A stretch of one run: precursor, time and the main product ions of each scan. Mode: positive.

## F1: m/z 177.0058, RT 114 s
95.008 999
104.013 483
96.005 380
86.002 336
116.005 286
125.010 272
117.004 177
87.002 127
97.004 121
105.011 119
76.997 102
146.007 94
147.005 93
77.988 91
126.008 88
108.993 85
118.000 72
87.994 41

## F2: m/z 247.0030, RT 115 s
159.006 999
143.011 503
168.992 407
187.001 398
186.929 324
143.983 291
171.905 256
140.995 204
125.002 194
168.915 163
189.914 125
153.893 118
90.903 103
127.992 94
161.993 69
80.993 55
108.913 53

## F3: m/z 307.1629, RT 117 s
244.133 999
95.048 877
82.026 454
147.080 386
176.106 296
202.089 292
129.068 289
91.051 274
170.951 272
186.928 239
106.078 236
188.963 203
158.957 180
74.933 162
146.105 157
105.068 153
118.063 143
139.074 142
246.942 140
143.085 138
202.135 127
117.069 121
149.088 120
210.986 120
79.020 119
177.054 115
157.048 112
245.130 111
85.996 110
136.039 108
227.042 108
154.896 105
174.096 105
109.062 105
160.050 105
205.088 105

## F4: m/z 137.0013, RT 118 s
95.008 999
95.998 767
86.993 623
104.013 610
77.988 441
86.003 395
116.004 223
125.012 151
87.997 150
78.996 86
97.006 65
76.998 64
99.003 63
120.963 49
95.084 45

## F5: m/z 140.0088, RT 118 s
97.006 999
78.996 828
99.003 560
125.972 329
98.987 245
126.981 209
127.958 203
117.014 195
90.989 191
80.986 189
124.963 184
109.951 170
125.000 160
96.968 157
122.950 156
129.965 146
124.081 145
110.008 123
76.962 121
108.968 117
96.902 107
94.973 103
125.953 81
101.006 75

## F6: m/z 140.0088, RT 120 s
97.006 999
124.963 770
78.996 369
99.004 197
106.990 189
105.012 151
104.013 147
79.020 114
106.953 109
90.977 108
78.980 107
101.991 105
131.998 95
126.002 88
125.974 72
107.954 68
125.029 61
122.972 53

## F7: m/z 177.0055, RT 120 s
95.009 999
104.014 598
96.005 417
86.004 353
116.004 236
86.993 227
105.013 197
117.003 181
147.003 180
125.011 159
107.000 106
126.007 90
97.006 71
108.993 66
146.004 60
108.005 56
76.997 54
87.995 53
77.988 47
91.053 47

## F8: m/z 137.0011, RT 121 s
95.009 999
86.992 956
95.998 830
104.015 670
77.987 369
116.005 341
86.001 266
125.010 155
87.997 153
87.929 94
99.007 90
118.949 59
78.977 56
107.000 53
80.010 52
116.995 51
98.064 47
76.986 41
100.002 40

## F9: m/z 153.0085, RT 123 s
97.007 999
78.995 376
140.979 268
123.008 214
141.016 175
101.014 149
104.995 147
118.016 114
108.988 111
141.986 107
79.020 93
110.018 85
124.982 53

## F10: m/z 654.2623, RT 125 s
654.269 999
295.067 63
299.066 48
237.033 44
267.079 38
214.055 36
227.047 35
638.261 34
241.058 34
313.083 34
225.033 33
213.031 33
215.047 33
257.047 32
239.047 31
201.032 31
327.053 30
356.083 30
258.045 29
200.042 29
253.089 29
254.061 28
174.017 26
145.985 26
459.178 25
228.031 25
496.156 25
636.264 25
201.130 24
266.057 24
171.023 23
235.040 23
456.161 23
270.053 23
437.146 22
284.079 22

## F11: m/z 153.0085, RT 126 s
97.006 999
78.996 519
140.979 367
101.013 307
118.016 264
141.988 251
141.015 223
88.992 157
104.995 143
108.991 140
123.007 129
132.015 123
108.956 109
122.970 104
120.023 102
109.011 93
96.066 91
139.002 85
127.971 76
79.019 66
74.932 64
106.982 57
81.016 57
107.982 54
106.970 49
110.016 48
133.967 46
100.004 43

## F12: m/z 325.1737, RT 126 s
244.133 999
202.087 884
226.122 725
129.071 624
186.927 427
220.097 367
144.090 335
82.028 328
147.080 320
174.091 317
168.916 314
159.005 309
161.094 299
128.065 295
131.084 258
271.139 255
184.075 254
246.930 229
105.066 225
133.102 199
95.048 198
143.010 193
228.133 193
137.060 187
96.047 185
199.109 184
143.078 182
119.084 179
156.083 167
162.101 167
307.164 166
107.049 156
121.101 152
91.054 151
151.111 142
107.084 131

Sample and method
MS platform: Maxis II HD Bruker q-TOF
Preparation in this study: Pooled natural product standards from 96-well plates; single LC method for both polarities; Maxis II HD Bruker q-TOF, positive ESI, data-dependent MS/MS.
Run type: standard
Data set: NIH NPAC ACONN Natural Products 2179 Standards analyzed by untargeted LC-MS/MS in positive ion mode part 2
